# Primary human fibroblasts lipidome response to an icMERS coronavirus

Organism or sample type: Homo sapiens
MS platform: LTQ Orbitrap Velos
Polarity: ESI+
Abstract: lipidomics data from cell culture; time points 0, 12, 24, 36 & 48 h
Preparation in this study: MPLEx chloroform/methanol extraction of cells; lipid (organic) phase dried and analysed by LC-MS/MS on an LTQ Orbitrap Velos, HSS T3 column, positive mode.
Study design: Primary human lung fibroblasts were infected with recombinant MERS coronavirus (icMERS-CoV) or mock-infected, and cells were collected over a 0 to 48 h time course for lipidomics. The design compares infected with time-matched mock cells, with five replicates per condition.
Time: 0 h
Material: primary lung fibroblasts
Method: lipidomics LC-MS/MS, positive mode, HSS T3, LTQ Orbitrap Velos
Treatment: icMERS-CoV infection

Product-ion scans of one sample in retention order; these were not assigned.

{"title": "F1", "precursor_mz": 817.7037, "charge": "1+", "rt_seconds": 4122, "masses": [799.8124, 757.7756, 186.0179, 184.9946, 183.9847], "heights": [27, 4, 7, 27, 100]}

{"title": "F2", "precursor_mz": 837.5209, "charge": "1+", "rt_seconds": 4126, "masses": [778.6080, 654.6158, 340.0051, 184.0733, 146.9818, 109.1011, 95.0853], "heights": [43, 100, 13, 8, 11, 4, 5]}

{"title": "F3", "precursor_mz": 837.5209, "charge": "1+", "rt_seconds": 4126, "masses": [820.5858, 778.7018, 777.8596, 654.7004, 463.5049, 445.4937, 339.9930], "heights": [7, 100, 11, 4, 58, 35, 9]}

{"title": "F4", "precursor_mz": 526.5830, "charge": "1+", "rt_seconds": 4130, "masses": [526.5833, 508.5726, 507.5697, 301.3294, 300.3261, 298.3383, 297.3348, 296.3315, 273.2982, 272.2950, 270.3070, 269.3036, 268.3002], "heights": [100, 13, 44, 6, 4, 8, 57, 38, 6, 5, 6, 51, 43]}

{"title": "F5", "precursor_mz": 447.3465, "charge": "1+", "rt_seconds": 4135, "masses": [307.1636, 289.0818, 149.0101, 141.0366, 99.0500, 85.0542], "heights": [33, 100, 5, 73, 17, 20]}

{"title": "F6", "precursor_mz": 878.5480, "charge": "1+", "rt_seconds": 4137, "masses": [869.6461, 862.9506, 861.8979, 861.0370, 860.1309, 847.4680, 846.7087, 843.0402, 835.8677, 820.8111, 819.7687, 818.9883, 818.1497, 807.3307, 751.7748, 738.7565, 737.8403, 695.7086, 640.5757, 604.5922, 509.3000, 493.5712], "heights": [18, 13, 37, 100, 53, 22, 17, 13, 46, 30, 40, 39, 20, 21, 15, 14, 49, 32, 18, 14, 17, 29]}

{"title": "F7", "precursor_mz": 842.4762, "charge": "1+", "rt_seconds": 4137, "masses": [842.4698, 824.8137, 624.2307, 593.4504, 449.8833, 325.2073, 263.7717, 249.0626, 193.1221, 185.0764, 184.0732, 110.0629], "heights": [19, 7, 5, 4, 5, 5, 5, 4, 5, 7, 100, 5]}

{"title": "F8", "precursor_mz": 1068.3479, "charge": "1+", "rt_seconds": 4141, "masses": [356.0723, 355.0703, 300.0617, 299.0617, 296.1035, 295.1028, 285.0099, 282.0517, 281.0512, 240.0961, 239.0951, 226.0432, 225.0430, 222.0850, 221.0844, 209.0114, 207.0321, 167.0553, 150.0438, 149.0448, 147.0656], "heights": [5, 13, 11, 33, 5, 16, 5, 13, 40, 7, 40, 18, 89, 24, 100, 7, 15, 7, 4, 59, 9]}

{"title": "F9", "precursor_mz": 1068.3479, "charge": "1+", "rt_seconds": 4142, "masses": [369.1218, 355.0700, 299.0617, 295.1031, 285.0097, 281.0511, 239.0950, 225.0430, 221.0844, 209.0118, 207.0324, 167.0554, 149.0448, 147.0657], "heights": [5, 14, 39, 18, 5, 40, 40, 80, 100, 7, 17, 8, 51, 9]}

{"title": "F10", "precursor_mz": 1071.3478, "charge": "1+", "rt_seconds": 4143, "masses": [355.0700, 301.0584, 300.0622, 299.0620, 295.1037, 283.0489, 282.0514, 281.0511, 241.0914, 240.0954, 239.0951, 227.0388, 226.0431, 225.0429, 223.0808, 222.0848, 221.0842, 207.0322, 167.0555, 151.0414, 149.0448, 147.0657], "heights": [9, 11, 14, 31, 12, 9, 14, 31, 10, 14, 38, 18, 27, 86, 23, 37, 100, 18, 11, 9, 61, 11]}

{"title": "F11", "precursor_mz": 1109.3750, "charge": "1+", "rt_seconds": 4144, "masses": [1101.0657, 1093.2615, 1092.0483, 1076.0248, 1074.7915, 1059.8774, 1053.8569, 1053.0551, 1052.1888, 1048.4835, 1027.4553, 1021.6899, 936.0869, 896.4797, 838.7975, 837.9166, 802.5911, 699.7127, 655.7223, 605.6932, 505.3902, 504.4390], "heights": [19, 99, 100, 20, 33, 23, 30, 15, 27, 42, 31, 26, 17, 20, 38, 74, 19, 18, 19, 20, 28, 50]}

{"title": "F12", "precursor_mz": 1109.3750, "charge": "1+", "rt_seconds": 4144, "masses": [1100.4385, 1098.5510, 1092.0381, 1091.0217, 1077.2788, 1074.0266, 1063.3562, 1052.0363, 1051.2029, 1049.9244, 1048.9542, 1048.0345, 1024.7534, 1021.9230, 924.6245, 837.7617, 749.5886, 748.8130, 532.4351, 526.3515, 505.3374, 504.3422], "heights": [14, 23, 100, 67, 11, 12, 11, 18, 12, 40, 17, 14, 13, 11, 11, 57, 18, 21, 29, 19, 44, 63]}

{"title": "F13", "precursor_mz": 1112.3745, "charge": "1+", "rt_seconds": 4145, "masses": [1095.1868, 1094.2830, 1076.6300, 1066.2345, 1061.3372, 1054.0894, 1052.2130, 1051.2637, 1050.1631, 1024.1816, 1014.0573, 1011.0870, 859.7734, 857.9047, 823.7309, 801.8135, 747.4254, 529.5684, 502.6018, 501.4502, 486.5149, 354.3000], "heights": [68, 100, 30, 19, 14, 18, 37, 23, 16, 22, 19, 14, 27, 15, 14, 14, 23, 18, 14, 51, 29, 14]}

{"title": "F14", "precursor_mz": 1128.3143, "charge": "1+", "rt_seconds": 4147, "masses": [429.0878, 418.9948, 415.0369, 400.9841, 359.0285, 355.0700, 344.9769, 341.0176, 326.9663, 324.9862, 299.0618, 285.0096, 281.0511, 266.9992, 239.0950, 225.0430, 221.0844, 209.0122, 207.0325, 167.0554, 149.0448, 147.0657], "heights": [19, 9, 32, 21, 78, 99, 19, 78, 7, 7, 66, 51, 80, 18, 39, 73, 100, 7, 14, 11, 73, 13]}

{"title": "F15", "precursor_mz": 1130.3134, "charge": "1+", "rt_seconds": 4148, "masses": [415.0351, 361.0276, 360.0288, 359.0285, 357.0670, 356.0706, 355.0700, 343.0164, 342.0176, 341.0176, 301.0588, 300.0623, 299.0619, 285.0095, 283.0488, 282.0516, 281.0511, 239.0951, 225.0430, 222.0845, 221.0843, 149.0448], "heights": [25, 20, 26, 62, 27, 38, 87, 19, 23, 64, 17, 21, 73, 47, 16, 25, 74, 39, 80, 24, 100, 89]}

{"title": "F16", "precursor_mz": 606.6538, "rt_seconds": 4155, "masses": [589.7754, 588.7756, 312.3894, 284.3318], "heights": [18, 29, 7, 100]}

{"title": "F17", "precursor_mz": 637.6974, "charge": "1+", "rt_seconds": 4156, "masses": [637.7039, 578.3047, 567.6101, 550.5861, 501.1602, 454.3143, 396.6567, 301.3305, 300.3252, 261.1288, 259.2061, 215.0582, 150.0797], "heights": [100, 11, 3, 3, 3, 4, 3, 4, 7, 3, 14, 3, 3]}

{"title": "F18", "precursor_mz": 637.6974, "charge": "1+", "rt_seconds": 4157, "masses": [629.4268, 620.6791, 619.6971, 605.6140, 602.8109, 601.7056, 581.2661, 579.4136, 578.4438, 577.6367, 567.6568, 563.7657, 549.8204, 544.8429, 540.2654, 508.4585, 503.1230, 455.4615, 311.2964, 300.3366, 283.2789, 259.1818], "heights": [27, 100, 99, 8, 6, 7, 10, 21, 43, 17, 10, 12, 15, 16, 6, 7, 7, 7, 7, 21, 14, 25]}

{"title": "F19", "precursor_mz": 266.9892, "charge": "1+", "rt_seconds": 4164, "masses": [250.2279, 249.2440, 225.1543, 221.2449, 211.1602, 209.1847, 207.0387, 206.1428, 193.1779, 189.1938, 179.2116, 169.0418, 167.0906, 165.1935, 153.1775, 150.8781, 139.0729, 127.1368, 123.1503, 109.0678, 95.0839], "heights": [11, 100, 4, 6, 8, 14, 20, 9, 5, 7, 4, 29, 5, 9, 6, 7, 5, 4, 13, 8, 6]}

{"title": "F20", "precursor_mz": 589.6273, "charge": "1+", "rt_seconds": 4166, "masses": [572.6871, 571.6747, 553.6774, 543.7241, 533.5292, 505.6914, 477.6620, 435.5185, 365.4249, 305.3733, 193.1591, 151.1351], "heights": [5, 100, 9, 28, 4, 6, 5, 7, 5, 6, 5, 8]}

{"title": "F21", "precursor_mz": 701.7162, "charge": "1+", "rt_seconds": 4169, "masses": [684.7493, 683.8015, 665.7969, 655.8564, 645.7053, 641.8210, 617.6860, 589.7039, 547.7246, 533.6903, 519.4744, 491.5710, 477.5842, 393.4377, 379.3493, 365.4452, 351.4199, 337.3894, 323.2809, 309.3195, 295.2760, 267.2271], "heights": [16, 100, 9, 7, 9, 9, 8, 8, 7, 8, 8, 13, 11, 13, 9, 11, 13, 9, 11, 10, 9, 10]}

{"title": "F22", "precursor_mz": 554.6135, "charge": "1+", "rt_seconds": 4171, "masses": [554.6154, 536.6058, 535.6022, 301.3298, 300.3264, 298.3385, 297.3352, 296.3319], "heights": [100, 6, 23, 5, 4, 6, 45, 34]}

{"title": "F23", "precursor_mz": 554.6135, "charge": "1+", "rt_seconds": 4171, "masses": [535.9993, 297.7947, 296.7091], "heights": [100, 34, 28]}

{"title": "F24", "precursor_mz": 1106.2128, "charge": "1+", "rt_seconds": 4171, "masses": [555.6166, 554.6146, 553.6116, 552.6089, 297.3349, 296.3315], "heights": [5, 45, 100, 61, 5, 7]}

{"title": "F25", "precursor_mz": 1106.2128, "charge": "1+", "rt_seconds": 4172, "masses": [554.4575, 553.6941, 553.0297], "heights": [36, 100, 96]}

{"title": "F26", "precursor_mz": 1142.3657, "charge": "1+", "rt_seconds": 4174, "masses": [359.0287, 355.0700, 299.0618, 295.1031, 285.0096, 281.0511, 239.0951, 225.0431, 221.0845, 209.0116, 207.0325, 167.0555, 149.0449, 147.0656], "heights": [5, 12, 41, 13, 7, 47, 39, 90, 100, 8, 17, 9, 52, 9]}

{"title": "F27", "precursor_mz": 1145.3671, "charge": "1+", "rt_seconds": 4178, "masses": [1128.6036, 1127.9180, 1127.0186, 1085.1791, 593.7437, 592.8092, 553.8123, 546.4059, 518.5276, 372.2113, 371.1341, 370.1672, 369.1855, 301.2195, 298.9922, 297.1194, 296.0707, 295.0781, 283.1740, 282.1063, 281.0754, 265.0288], "heights": [13, 16, 14, 15, 23, 36, 13, 10, 29, 20, 60, 60, 74, 12, 15, 43, 43, 100, 24, 22, 57, 12]}

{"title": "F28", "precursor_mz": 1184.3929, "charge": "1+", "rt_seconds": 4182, "masses": [1168.0688, 1167.2507, 1149.2133, 1139.4749, 1126.4504, 1125.5931, 1124.2858, 1110.2075, 1106.0398, 912.1588, 892.6033, 882.9176, 837.8866, 632.9131, 610.6112, 608.8256, 599.3998, 583.6040, 574.5969, 560.4183, 548.4618, 476.6806], "heights": [38, 56, 10, 13, 29, 15, 12, 12, 12, 12, 16, 10, 22, 11, 19, 19, 19, 10, 100, 12, 20, 9]}

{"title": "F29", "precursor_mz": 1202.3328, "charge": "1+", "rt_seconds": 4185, "masses": [1186.2816, 1185.2269, 651.7558, 650.7899, 598.5048, 504.1351, 503.0780, 430.1102, 429.1184, 415.1731, 359.1586, 356.1638, 355.1093, 342.1047, 341.0416, 326.9826, 325.0450, 298.9973, 295.1674, 282.0838, 281.0478, 266.9142], "heights": [14, 19, 32, 27, 18, 51, 51, 72, 100, 10, 10, 29, 67, 18, 42, 10, 14, 13, 14, 19, 43, 11]}

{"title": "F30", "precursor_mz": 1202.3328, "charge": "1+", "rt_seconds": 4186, "masses": [1185.4296, 1184.2026, 650.8632, 552.6973, 503.2417, 502.4990, 429.1007, 415.0871, 369.2332, 359.0466, 355.1272, 341.1587, 327.0544, 325.0537, 299.1190, 285.0796, 280.9975, 267.1207], "heights": [13, 7, 73, 7, 52, 4, 100, 9, 5, 7, 81, 33, 4, 12, 13, 6, 28, 8]}

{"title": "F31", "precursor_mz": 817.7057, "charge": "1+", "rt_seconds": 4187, "masses": [799.8820, 186.0293, 185.0206, 184.0346], "heights": [26, 9, 26, 100]}

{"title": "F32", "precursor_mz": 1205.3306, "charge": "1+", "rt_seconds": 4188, "masses": [1188.3843, 1187.1940, 1145.4323, 653.8877, 652.9453, 596.6942, 505.2294, 504.3247, 503.2820, 431.2041, 430.1978, 429.1909, 360.1228, 358.1291, 357.1805, 356.1705, 355.1183, 342.0424, 341.1647, 283.0682, 282.1526, 281.0946], "heights": [70, 68, 23, 56, 43, 26, 49, 18, 26, 88, 83, 100, 26, 19, 44, 57, 55, 34, 26, 28, 30, 64]}

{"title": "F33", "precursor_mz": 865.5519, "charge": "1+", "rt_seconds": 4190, "masses": [848.4017, 806.8180, 805.7808, 491.5535, 340.0046], "heights": [14, 5, 7, 100, 14]}

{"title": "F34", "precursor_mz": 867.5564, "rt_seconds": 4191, "masses": [850.6581, 849.9775, 849.0618, 848.0521, 823.9453, 809.7002, 808.8463, 807.8312, 782.7778, 553.7170, 552.8063, 492.6573, 490.7820, 363.4230, 342.0511, 341.0765, 340.0496, 305.3463, 292.3344, 184.0235], "heights": [25, 47, 19, 4, 6, 38, 14, 25, 21, 19, 10, 100, 6, 5, 20, 14, 24, 4, 4, 18]}

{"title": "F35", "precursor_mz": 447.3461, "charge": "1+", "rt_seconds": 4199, "masses": [307.1410, 289.0777, 148.9554, 141.0271, 99.0391, 85.0272], "heights": [28, 100, 7, 75, 15, 20]}

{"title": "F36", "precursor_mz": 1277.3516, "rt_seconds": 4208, "masses": [1260.4624, 1259.4037, 504.1990, 503.2204, 430.1491, 429.1656, 416.1064, 415.1425, 369.3441, 359.1744, 356.1179, 355.1034, 342.0818, 341.0463, 327.0301, 326.1089, 325.0173, 299.0808, 282.1416, 281.0248, 267.1743], "heights": [9, 11, 32, 40, 42, 92, 7, 8, 6, 4, 42, 100, 12, 31, 7, 6, 13, 4, 9, 43, 8]}

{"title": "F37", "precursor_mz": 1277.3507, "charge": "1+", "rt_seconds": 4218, "masses": [1262.3635, 1261.3953, 1217.2946, 1216.0446, 669.7040, 652.7030, 651.5671, 641.4916, 505.2173, 504.1459, 503.2157, 432.1073, 431.2031, 430.2147, 429.1832, 357.1086, 356.1412, 355.1050, 343.0119, 342.1002, 341.0345, 281.0809], "heights": [34, 65, 13, 13, 20, 20, 29, 18, 29, 32, 32, 21, 38, 80, 69, 32, 52, 100, 14, 13, 28, 35]}

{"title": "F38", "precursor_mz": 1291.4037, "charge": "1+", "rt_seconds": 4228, "masses": [1196.2664, 899.5571, 883.6304, 856.2269, 657.9383, 362.4088, 300.0606, 299.0618, 285.0096, 282.0508, 281.0512, 240.0955, 239.0948, 227.0273, 226.0433, 225.0430, 222.0856, 221.0845, 209.0107, 207.0324, 167.0553, 149.0446], "heights": [8, 8, 8, 9, 7, 7, 11, 34, 10, 12, 36, 10, 30, 7, 18, 99, 20, 100, 9, 24, 18, 60]}

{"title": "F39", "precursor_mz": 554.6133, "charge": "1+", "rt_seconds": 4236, "masses": [536.0103, 297.6655, 296.6725], "heights": [100, 31, 27]}

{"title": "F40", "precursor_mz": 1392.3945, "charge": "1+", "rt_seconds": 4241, "masses": [1384.9061, 1376.5760, 1375.3938, 1357.1283, 1335.5146, 1334.4425, 1333.6370, 1319.5374, 1292.9492, 1279.0149, 1008.7588, 966.8134, 817.0248, 805.0865, 791.8722, 789.6606, 784.9219, 781.9449, 780.2754, 768.8999, 767.5488, 766.7769], "heights": [80, 100, 56, 25, 60, 23, 30, 36, 23, 30, 24, 28, 26, 28, 36, 37, 38, 22, 30, 34, 25, 82]}

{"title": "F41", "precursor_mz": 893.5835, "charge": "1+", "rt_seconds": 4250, "masses": [876.7644, 876.0491, 519.6214, 501.6136, 340.0751], "heights": [5, 5, 100, 77, 14]}

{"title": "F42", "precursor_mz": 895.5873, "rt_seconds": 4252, "masses": [778.6063, 340.0045, 264.2682, 262.2532, 185.0768, 184.0733, 95.0852], "heights": [8, 6, 8, 10, 8, 100, 5]}

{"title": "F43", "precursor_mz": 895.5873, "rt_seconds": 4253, "masses": [878.9097, 878.0303, 877.0314, 864.2269, 837.9382, 836.7498, 835.9433, 810.7606, 712.6903, 639.6673, 627.6854, 613.7461, 612.8081, 611.8553, 610.8497, 525.8058, 521.6472, 520.6797, 519.6188, 502.6916, 340.1120, 184.0394], "heights": [26, 87, 54, 10, 88, 26, 20, 49, 7, 8, 7, 20, 33, 15, 25, 8, 100, 61, 84, 42, 15, 15]}

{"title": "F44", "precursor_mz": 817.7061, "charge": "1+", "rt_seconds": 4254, "masses": [799.8383, 799.1490, 186.0182, 184.9880, 183.9993], "heights": [33, 6, 9, 20, 100]}

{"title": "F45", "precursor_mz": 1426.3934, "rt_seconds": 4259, "masses": [1408.6427, 505.1339, 504.1626, 503.1355, 431.1034, 430.1165, 429.1182, 415.1743, 401.1261, 369.1620, 360.0963, 358.9746, 357.0692, 356.1012, 355.0797, 343.1255, 342.0224, 341.0258, 329.0640, 326.8727, 326.0807, 325.0026], "heights": [9, 27, 30, 58, 53, 50, 100, 14, 5, 9, 7, 9, 22, 39, 94, 16, 15, 62, 6, 11, 8, 20]}

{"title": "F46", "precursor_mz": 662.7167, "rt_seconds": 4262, "masses": [645.7983, 644.8995, 607.4291, 340.4154, 284.3069], "heights": [11, 8, 4, 100, 31]}

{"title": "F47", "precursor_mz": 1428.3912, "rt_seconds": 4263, "masses": [1410.4838, 1172.2015, 851.5066, 505.2321, 503.3050, 433.1682, 432.1682, 431.1979, 430.1111, 429.0826, 415.1801, 403.0471, 369.1795, 358.0790, 357.1312, 356.1032, 355.1854, 343.1184, 342.1419, 341.1349, 327.0392, 325.0844], "heights": [33, 16, 54, 52, 50, 16, 46, 83, 100, 86, 31, 16, 15, 21, 52, 86, 98, 38, 18, 69, 20, 33]}

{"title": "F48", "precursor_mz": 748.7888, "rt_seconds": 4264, "masses": [731.8294, 730.6994, 713.8032, 695.8873, 674.9641, 364.2649, 183.9590], "heights": [29, 16, 100, 13, 4, 4, 98]}

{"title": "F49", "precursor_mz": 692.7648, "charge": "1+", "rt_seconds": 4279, "masses": [675.8119, 675.0990], "heights": [100, 27]}

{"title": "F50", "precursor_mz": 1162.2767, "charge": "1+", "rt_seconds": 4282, "masses": [583.6483, 582.6456, 581.6429, 580.6398], "heights": [10, 66, 100, 44]}

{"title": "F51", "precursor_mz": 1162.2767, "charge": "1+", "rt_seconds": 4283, "masses": [582.6461, 581.7714, 580.9151], "heights": [52, 100, 52]}

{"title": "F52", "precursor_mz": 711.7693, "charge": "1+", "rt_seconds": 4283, "masses": [581.6427, 580.6387, 132.1384], "heights": [22, 100, 14]}

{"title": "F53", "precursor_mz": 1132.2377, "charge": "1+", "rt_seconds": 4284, "masses": [582.6458, 581.6427, 580.6390, 563.6320, 562.6281, 554.6135, 553.6115, 552.6083, 535.6011, 534.5980, 352.3939, 325.3659, 324.3628, 300.3261, 297.3347, 296.3313, 268.3002], "heights": [6, 84, 100, 7, 8, 5, 78, 99, 6, 7, 6, 4, 11, 5, 14, 42, 7]}

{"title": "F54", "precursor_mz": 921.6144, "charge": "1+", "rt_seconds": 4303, "masses": [904.9354, 904.0384, 903.2870, 885.9254, 878.0646, 865.8652, 864.8798, 863.7827, 836.9464, 809.8597, 738.8660, 668.5944, 664.6859, 637.6137, 636.6994, 580.8676, 552.7656, 547.6647, 546.8880, 529.6958, 417.4163, 340.0663], "heights": [7, 26, 14, 6, 6, 100, 43, 11, 9, 8, 6, 5, 5, 4, 5, 10, 30, 76, 4, 74, 4, 11]}

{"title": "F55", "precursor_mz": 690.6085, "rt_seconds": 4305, "masses": [673.7670, 672.8378, 671.8852, 370.3844, 340.3968, 312.3492, 284.2821], "heights": [23, 19, 5, 20, 100, 68, 7]}

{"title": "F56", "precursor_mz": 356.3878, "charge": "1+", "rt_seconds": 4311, "masses": [340.3322, 339.3781, 321.2845, 314.2192, 313.3878, 297.2811, 296.3327, 286.2841, 269.2113, 242.1740, 122.9818], "heights": [7, 100, 7, 9, 10, 7, 9, 12, 6, 5, 8]}

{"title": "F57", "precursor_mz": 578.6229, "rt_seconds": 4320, "masses": [561.6920, 560.6612, 549.7434, 548.7518, 282.3288], "heights": [100, 84, 41, 83, 34]}

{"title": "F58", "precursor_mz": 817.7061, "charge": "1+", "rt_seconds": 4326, "masses": [799.9213, 581.8431, 185.9996, 185.0079, 184.0068], "heights": [36, 7, 9, 22, 100]}

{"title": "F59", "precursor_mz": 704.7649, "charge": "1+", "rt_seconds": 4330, "masses": [687.8270, 686.8055, 675.9058, 672.8661, 669.9019, 668.7917, 658.8086, 644.8174, 579.4724, 356.4218, 340.3891, 284.3297, 183.9915], "heights": [100, 67, 6, 5, 13, 4, 5, 5, 22, 5, 25, 7, 20]}

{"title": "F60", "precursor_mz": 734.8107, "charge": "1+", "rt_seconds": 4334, "masses": [717.8338, 717.0242, 184.0194], "heights": [100, 18, 6]}

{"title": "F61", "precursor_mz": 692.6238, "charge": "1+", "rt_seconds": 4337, "masses": [672.3780, 638.2924, 544.3826, 517.2930, 446.4098, 391.2676, 384.4183, 383.1515, 357.0299, 356.3888, 354.3723, 347.2953, 338.3782, 328.3554, 300.3276, 292.9002, 184.0730, 105.9514, 97.1007], "heights": [15, 15, 16, 16, 15, 15, 40, 14, 17, 100, 36, 15, 21, 21, 20, 15, 58, 15, 28]}

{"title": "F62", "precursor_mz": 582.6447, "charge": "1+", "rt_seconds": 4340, "masses": [564.7490, 563.7868], "heights": [14, 100]}

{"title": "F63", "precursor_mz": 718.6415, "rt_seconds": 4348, "masses": [340.3575, 184.0734], "heights": [100, 13]}
